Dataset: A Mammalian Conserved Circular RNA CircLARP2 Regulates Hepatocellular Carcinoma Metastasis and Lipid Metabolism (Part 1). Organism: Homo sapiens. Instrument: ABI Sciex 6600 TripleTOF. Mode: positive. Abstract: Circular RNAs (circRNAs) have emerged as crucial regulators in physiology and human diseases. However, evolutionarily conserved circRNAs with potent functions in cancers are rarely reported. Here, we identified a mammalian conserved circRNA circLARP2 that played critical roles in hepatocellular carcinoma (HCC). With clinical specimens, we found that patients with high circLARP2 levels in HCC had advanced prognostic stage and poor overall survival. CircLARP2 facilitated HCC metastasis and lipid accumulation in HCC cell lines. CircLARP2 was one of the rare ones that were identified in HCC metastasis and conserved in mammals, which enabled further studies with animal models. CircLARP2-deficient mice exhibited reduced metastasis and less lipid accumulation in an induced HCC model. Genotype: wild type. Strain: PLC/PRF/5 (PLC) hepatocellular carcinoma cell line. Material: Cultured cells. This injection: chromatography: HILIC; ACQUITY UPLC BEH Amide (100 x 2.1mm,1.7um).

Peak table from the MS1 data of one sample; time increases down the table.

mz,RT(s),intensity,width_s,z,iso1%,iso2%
882.604,625,3.5e6,8,1,50,-
548.539,626,3.8e6,4,-,-,-
1491.186,627,1.4e7,4,1,95,33
1510.118,627,1.4e7,7,1,98,54
1528.163,627,1.0e7,5,1,96,66
643.564,627,7.5e6,4,-,-,-
757.622,627,5.5e6,5,1,46,-
890.655,627,5.0e6,6,1,68,-
865.579,627,3.9e6,6,-,-,-
872.645,627,3.3e6,4,-,-,-
635.538,627,3.1e6,6,-,-,-
1536.134,627,4.7e6,4,1,96,-
782.565,628,2.1e7,11,1,58,-
1513.126,628,3.7e6,4,-,-,-
1490.140,629,7.8e6,6,-,-,-
217.875,629,3.7e6,7,-,-,-
1623.209,629,3.4e6,5,-,-,-
217.872,633,4.0e6,6,-,-,-
1461.104,633,3.6e6,4,-,-,-
806.604,635,4.3e6,6,-,-,-
763.548,635,7.3e6,5,-,-,-
1571.180,635,8.2e6,5,-,-,-
707.577,636,7.5e6,9,-,-,-
610.183,636,4.7e6,6,-,-,-
1552.128,637,1.8e7,5,1,97,45
1570.175,637,6.5e6,6,-,-,-
217.869,637,3.7e6,3,-,-,-
783.637,637,2.9e6,7,-,-,-
757.621,638,6.5e6,7,-,-,-
1494.162,638,3.2e6,3,-,-,-
1579.148,638,2.0e7,6,1,53,-
1576.208,638,9.0e6,6,-,-,-
1584.101,638,5.1e6,5,1,59,-
1557.195,638,4.4e6,15,-,-,-
607.555,638,4.3e6,10,-,-,-
839.624,638,3.6e6,6,-,-,-
1596.193,639,1.1e7,4,1,106,-
1622.207,639,5.4e6,6,-,-,-
1492.164,639,4.5e6,13,-,-,-
712.526,639,4.3e6,5,-,-,-
846.635,639,3.2e6,4,-,-,-
653.540,639,7.8e6,7,-,-,-
742.537,639,1.3e7,7,1,53,-
818.567,639,1.0e7,6,1,66,-
772.614,639,6.4e6,9,-,-,-
1519.185,640,1.2e7,8,-,-,-
1623.209,640,9.6e6,2,1,41,-
1581.158,640,5.4e6,6,-,-,-
601.518,640,5.0e6,9,-,-,-
1493.167,640,3.6e6,9,-,-,-
1577.155,640,3.6e6,6,-,-,-
252.268,642,3.7e6,4,-,-,-
502.497,642,1.9e7,6,1,38,-
1518.180,642,8.1e6,8,-,-,-
282.278,642,7.1e6,7,-,-,-
862.630,643,1.2e7,9,1,77,27
560.500,643,4.4e6,4,-,-,-
657.580,643,4.2e6,8,-,-,-
825.618,643,4.0e6,7,-,-,-
816.575,643,3.8e6,18,-,-,-
738.541,644,1.9e7,6,1,48,-
217.867,644,3.2e6,6,-,-,-
490.497,644,3.1e6,7,-,-,-
780.589,644,3.0e6,7,-,-,-
824.555,644,1.8e6,8,-,-,-
725.529,644,1.6e6,6,-,-,-
772.579,644,1.1e7,11,1,46,-
635.538,644,3.1e6,5,-,-,-
1524.143,644,2.2e6,4,-,-,-
756.588,645,1.9e7,13,1,45,-
782.604,645,1.6e7,12,1,57,-
1604.199,645,1.2e7,7,1,101,72
764.557,645,1.1e7,8,1,48,-
627.533,645,9.5e6,7,-,-,-
609.523,645,6.7e6,7,1,43,-
1509.167,645,6.0e6,8,-,-,-
803.576,645,4.3e6,8,-,-,-
1544.192,645,3.9e6,9,-,-,-
806.605,645,3.8e6,9,1,47,-
716.556,645,3.4e6,19,-,-,-
785.585,645,3.4e6,17,-,-,-
771.569,645,3.3e6,5,-,-,-
494.565,645,3.1e6,5,-,-,-
743.575,645,2.6e6,12,-,-,-
1537.136,646,5.6e6,8,1,62,-
702.535,646,2.9e6,10,-,-,-
674.510,646,1.6e6,8,-,-,-
808.620,647,8.7e6,8,1,40,-
888.646,647,8.7e6,8,1,77,23
1578.179,647,7.3e6,6,1,99,84
1554.178,647,5.1e6,9,-,-,-
692.521,648,1.7e7,6,1,40,11
844.620,648,1.3e7,8,1,56,-
551.502,648,9.6e6,6,1,37,-
802.573,648,7.0e6,7,-,-,-
1508.163,648,6.7e6,9,-,-,-
891.594,648,5.0e6,7,1,64,-
840.585,648,4.1e6,6,1,49,-
835.601,648,3.2e6,10,-,-,-
1566.183,648,3.2e6,5,1,103,91
703.572,648,2.7e6,30,-,-,-
387.289,648,2.7e6,5,-,-,-
817.578,648,2.4e6,10,-,-,-
717.561,648,2.3e6,7,-,-,-
780.551,648,1.9e6,5,-,-,-
804.578,648,1.9e6,10,-,-,-
662.510,648,1.8e6,4,-,-,-
510.297,648,1.7e6,3,-,-,-
908.620,648,4.8e6,7,1,69,-
1545.193,648,3.0e6,11,-,-,-
364.260,648,2.8e6,8,-,-,-
1630.214,648,2.4e6,5,1,127,-
1534.178,649,1.6e7,11,1,86,53
1560.195,649,1.1e7,8,-,-,-
1598.207,649,8.6e6,9,1,129,57
1555.188,649,7.2e6,4,1,83,-
1581.198,649,5.7e6,8,1,86,48
1586.205,649,3.6e6,8,1,74,50
1528.168,649,3.4e6,4,1,94,104
1512.131,649,2.8e6,11,-,-,-
1592.199,649,2.6e6,5,-,-,-
1516.161,649,2.4e6,13,-,-,-
1624.220,649,1.8e6,5,-,-,-
834.597,650,4.6e6,10,-,-,-
1562.198,650,4.4e6,10,-,-,-
251.200,650,2.4e6,18,-,-,-
813.663,650,1.9e6,8,-,-,-
586.525,650,1.5e6,7,-,-,-
756.552,651,4.7e6,9,-,-,-
1466.114,651,3.0e6,7,1,81,-
1486.117,651,2.9e6,7,-,-,-
546.523,651,1.2e7,5,1,38,-
745.623,651,4.0e6,6,-,-,-
874.630,651,3.0e6,6,-,-,-
1468.071,651,2.7e6,7,1,113,-
1515.145,651,1.7e6,3,-,-,-
1504.130,652,1.9e7,8,1,84,53
1478.113,652,1.2e7,7,1,95,49
1561.196,652,1.1e7,10,-,-,-
848.614,652,7.2e6,6,1,48,-
1444.071,652,4.5e6,6,1,84,-
548.539,652,4.0e6,7,-,-,-
585.523,652,3.5e6,8,-,-,-
564.533,652,2.9e6,5,-,-,-
279.231,652,1.7e6,12,-,-,-
740.518,653,1.1e7,7,1,42,-
710.591,653,1.1e7,7,1,36,-
1458.055,653,4.3e6,4,-,-,-
1532.156,653,3.9e6,10,-,-,-
1406.056,653,2.6e6,4,-,-,-
1460.055,653,2.2e6,4,-,-,-
1539.150,653,2.1e6,5,-,-,-
798.594,654,1.4e7,7,1,54,-
728.601,654,6.0e6,6,1,52,-
1407.062,654,3.8e6,5,-,-,-
439.202,654,3.0e6,6,-,-,-
547.507,654,2.7e6,7,-,-,-
688.526,654,2.0e7,8,1,47,12
1492.129,654,1.1e7,5,1,90,45
1342.927,654,5.7e6,5,1,74,43
1380.983,654,3.0e6,3,1,121,-
1470.084,654,2.5e6,8,-,-,-
667.446,654,2.3e6,4,-,-,-
723.510,655,1.8e7,7,1,45,18
736.541,655,1.4e7,7,1,52,-
495.265,655,8.2e6,6,1,40,-
1530.143,655,7.6e6,9,-,-,-
308.294,655,6.8e6,11,-,-,-
1542.147,655,4.6e6,6,1,91,-
1554.145,655,4.3e6,7,-,-,-
1456.073,655,2.5e6,3,1,116,-
707.491,655,2.1e6,5,-,-,-
738.542,656,1.8e7,7,1,40,-
551.327,656,1.3e7,6,1,39,-
824.612,656,8.3e6,8,1,43,-
580.527,656,5.2e6,7,-,-,-
339.289,656,4.2e6,10,-,-,-
1528.131,656,3.2e6,7,-,-,-
1508.078,656,2.7e6,4,-,-,-
664.489,656,2.0e6,4,-,-,-
1482.089,656,1.5e6,7,1,141,106
1518.148,657,6.0e6,7,-,-,-
309.297,657,2.6e6,8,-,-,-
1564.158,657,1.9e6,4,-,-,-
597.522,657,1.6e6,4,-,-,-
341.304,657,3.7e6,9,-,-,-
658.583,657,1.8e6,5,-,-,-
1536.095,658,1.2e7,7,1,99,87
838.519,658,3.6e6,4,1,55,-
1562.108,658,2.7e6,5,1,98,-
478.328,658,2.2e6,6,-,-,-
653.549,659,1.9e7,7,1,43,11
715.544,659,4.6e6,10,-,-,-
1555.158,659,4.2e6,16,-,-,-
767.537,659,4.0e6,12,-,-,-
850.629,659,3.3e6,20,1,76,-
630.543,659,3.1e6,5,-,-,-
806.566,659,3.0e6,12,-,-,-
1581.175,659,1.8e6,6,-,-,-
862.630,659,1.4e7,9,1,57,15
480.307,659,1.7e6,5,-,-,-
1471.091,660,2.5e6,11,-,-,-
1504.163,661,1.2e7,9,1,93,52
714.541,661,7.9e6,9,-,-,-
740.553,661,6.6e6,9,1,32,-
1478.147,661,6.1e6,6,1,99,56
1511.089,661,2.2e6,3,-,-,-
1496.105,661,2.1e6,5,-,-,-
772.642,661,1.9e6,3,-,-,-
1466.908,662,1.8e7,6,1,89,37
1493.172,662,1.1e7,8,-,-,-
1530.178,662,1.0e7,6,1,103,56
766.533,662,7.3e6,9,-,-,-
1466.154,662,4.6e6,5,1,53,-
798.628,662,7.7e6,10,-,-,-
1483.931,662,4.0e6,5,-,-,-
836.614,663,1.9e7,7,1,50,-
829.676,663,6.1e6,6,1,63,-
1556.199,664,1.3e7,6,1,74,57
1586.207,664,2.4e6,9,1,108,-
766.570,665,1.9e7,7,1,50,-
1566.215,665,5.6e6,10,1,95,-
1440.891,665,5.1e6,6,1,80,46
1541.195,665,4.1e6,4,-,-,-
1583.212,665,3.9e6,8,-,-,-
706.537,665,3.1e6,12,-,-,-
1561.199,665,1.9e6,8,-,-,-
1263.825,666,3.9e6,4,1,81,-
1538.187,667,1.1e7,5,1,91,-
537.534,667,5.0e6,6,1,32,-
630.616,667,2.5e6,4,-,-,-
645.581,667,2.3e6,7,-,-,-
540.534,667,1.5e7,8,-,-,-
1564.198,667,4.6e6,12,1,118,-
1544.200,668,2.1e7,6,1,84,-
848.650,668,1.2e7,10,1,74,-
1548.196,668,6.6e6,6,1,73,-
522.524,668,5.3e6,7,-,-,-
1550.150,668,5.1e6,7,1,120,-
1569.210,668,4.1e6,8,-,-,-
1582.210,668,3.3e6,7,-,-,-
1572.218,668,2.8e6,6,-,-,-
1594.212,668,2.0e6,4,-,-,-
799.545,668,1.8e6,5,-,-,-
1559.214,669,3.4e6,12,-,-,-
776.640,669,1.7e6,6,-,-,-
385.273,670,8.7e6,6,1,24,-
1440.170,670,7.6e6,5,1,81,49
541.537,670,5.5e6,8,-,-,-
1496.131,670,4.9e6,4,1,135,-
1574.207,670,4.4e6,7,1,71,-
508.282,670,3.9e6,6,-,-,-
1577.168,670,3.4e6,4,-,-,-
832.620,670,3.0e6,6,-,-,-
635.539,671,1.9e7,6,1,41,11
1546.216,671,1.5e7,8,1,66,-
753.561,671,1.4e7,21,-,-,-
1522.148,671,1.1e7,5,1,131,69
797.656,671,1.1e7,7,1,58,-
1541.208,671,1.1e7,6,-,-,-
802.574,671,7.8e6,8,1,59,-
392.291,671,7.7e6,6,-,-,-
1553.106,671,6.5e6,5,1,49,-
792.586,671,6.1e6,9,-,-,-
798.539,671,5.1e6,6,-,-,-
1507.184,671,4.3e6,15,-,-,-
1570.212,671,4.0e6,8,1,101,-
742.570,671,7.0e6,10,1,50,-
840.636,671,5.3e6,14,-,-,-
611.539,671,3.3e6,27,-,-,-
809.621,671,2.3e6,7,-,-,-
363.288,671,1.8e6,8,-,-,-
594.580,673,5.1e6,7,1,42,-
806.566,673,4.6e6,7,-,-,-
1533.199,673,3.9e6,15,-,-,-
824.612,673,3.9e6,5,-,-,-
1508.188,673,3.2e6,14,-,-,-
1472.137,673,3.1e6,7,1,132,-
731.578,673,1.7e6,7,-,-,-
585.523,674,3.9e6,7,1,40,-
217.867,674,2.4e6,12,-,-,-
756.553,675,7.8e6,6,1,42,-
850.630,675,3.0e6,5,-,-,-
615.535,675,2.1e6,6,-,-,-
1585.230,675,2.0e6,10,-,-,-
1538.164,675,1.3e6,5,-,-,-
1503.180,676,2.7e6,6,-,-,-
709.513,677,2.9e6,10,-,-,-
808.582,677,2.3e6,22,-,-,-
338.341,677,2.0e6,17,-,-,-
658.540,677,1.7e6,9,-,-,-
606.553,677,1.3e6,11,-,-,-
637.555,678,5.9e6,7,-,-,-
1107.759,678,3.2e6,6,-,-,-
415.319,678,2.7e6,4,-,-,-
1573.230,678,2.1e6,6,-,-,-
269.210,678,2.1e6,13,-,-,-
264.268,678,2.0e6,10,-,-,-
1534.205,678,1.7e6,10,-,-,-
1584.228,678,1.5e6,17,-,-,-
1525.172,678,5.5e6,10,1,47,-
784.560,678,2.6e6,8,-,-,-
552.534,678,2.3e6,5,-,-,-
706.538,678,1.7e6,11,-,-,-
521.511,678,1.2e6,19,-,-,-
534.524,679,7.4e6,7,1,48,-
784.618,679,6.8e6,18,1,50,-
820.583,679,3.6e6,10,1,72,-
1542.217,680,1.1e7,7,1,84,108
1568.231,680,6.1e6,5,1,76,41
1106.754,680,4.3e6,6,-,-,-
1478.182,680,3.9e6,5,1,84,-
1572.228,680,3.0e6,4,-,-,-
1566.209,680,2.9e6,7,1,65,-
1080.739,680,2.7e6,6,1,75,-
1550.184,680,2.6e6,6,1,104,60
1504.189,680,2.4e6,14,1,88,-
602.585,680,2.1e6,5,-,-,-
684.554,680,2.0e6,4,1,45,-
1528.183,680,2.0e6,9,1,98,-
844.618,680,1.9e6,6,-,-,-
1594.248,680,1.4e6,5,-,-,-
756.588,681,4.0e6,9,-,-,-
819.606,681,2.2e6,16,-,-,-
715.543,681,1.6e6,4,-,-,-
1468.917,681,1.5e6,6,-,-,-
804.590,682,1.0e7,8,1,57,18
540.534,682,6.6e6,6,1,34,-
653.549,682,6.2e6,8,-,-,-
664.456,682,2.7e6,23,-,-,-
516.513,682,2.5e6,5,-,-,-
633.581,682,1.3e6,7,-,-,-
217.863,682,1.3e6,19,-,-,-
832.620,682,5.7e6,7,1,55,-
793.590,682,2.5e6,28,-,-,-
764.556,682,2.2e6,6,-,-,-
1422.122,682,1.5e6,5,-,-,-
810.635,683,3.7e6,26,-,-,-
256.263,683,1.6e6,11,-,-,-
708.510,683,1.5e6,12,-,-,-
1470.112,683,1.4e6,3,-,-,-
1475.162,684,4.0e6,10,1,49,-
1378.061,684,3.6e6,5,1,63,-
654.553,684,2.7e6,6,-,-,-
1446.098,684,1.9e6,8,1,73,-
279.231,684,1.7e6,20,-,-,-
1448.141,685,6.5e6,6,1,89,37
1132.769,685,5.4e6,7,-,-,-
1473.109,685,4.4e6,8,-,-,-
535.508,685,3.9e6,9,1,32,-
792.551,685,2.4e6,11,1,50,-
1154.752,685,2.1e6,7,-,-,-
1497.110,685,1.9e6,3,-,-,-
1114.759,685,1.8e6,8,1,85,-
862.630,686,1.7e7,6,1,54,-
629.549,686,1.5e7,11,1,48,10
888.646,686,1.4e7,7,1,70,-
782.604,686,1.2e7,6,1,52,-
834.597,686,2.7e6,5,1,39,-
811.637,686,2.0e6,14,-,-,-
847.687,686,1.7e6,7,-,-,-
1426.059,686,1.7e6,10,-,-,-
1434.088,687,1.1e7,6,1,74,35
313.273,687,8.6e6,8,1,18,-
1472.104,687,5.7e6,9,-,-,-
308.294,687,5.5e6,7,1,27,-
1133.774,687,3.4e6,8,1,39,-
436.281,687,2.8e6,5,-,-,-
391.280,687,2.6e6,13,-,-,-
1514.149,687,2.4e6,14,1,104,-
282.279,687,2.3e6,11,-,-,-
575.430,688,1.8e7,5,1,36,-
462.297,688,1.4e7,8,-,-,-
266.284,688,7.2e6,7,1,22,-
808.620,688,7.1e6,10,1,51,-
620.487,688,4.8e6,5,1,37,-
740.557,688,4.5e6,18,1,55,-
618.552,688,4.4e6,8,1,25,-
684.531,688,3.0e6,4,-,-,-
438.297,688,2.9e6,7,1,27,-
628.601,688,2.8e6,7,1,43,-
716.557,688,2.8e6,11,-,-,-
740.494,688,1.6e6,7,-,-,-
365.195,688,1.6e6,5,-,-,-
1155.756,688,1.3e6,7,-,-,-
791.575,689,3.5e6,7,-,-,-
803.663,689,2.4e6,9,1,58,-
1106.755,689,2.4e6,4,-,-,-
597.412,689,1.5e6,6,-,-,-
361.273,689,5.8e6,7,1,29,-
279.268,689,2.6e6,7,-,-,-
265.252,689,1.5e6,5,-,-,-
754.531,689,1.3e6,8,-,-,-
274.273,689,1.2e6,14,-,-,-
836.649,690,4.7e6,10,-,-,-
463.301,690,4.2e6,8,-,-,-
775.542,690,2.9e6,8,-,-,-
480.308,690,1.5e6,7,-,-,-
577.436,690,1.3e6,5,-,-,-
829.678,690,1.2e6,12,-,-,-
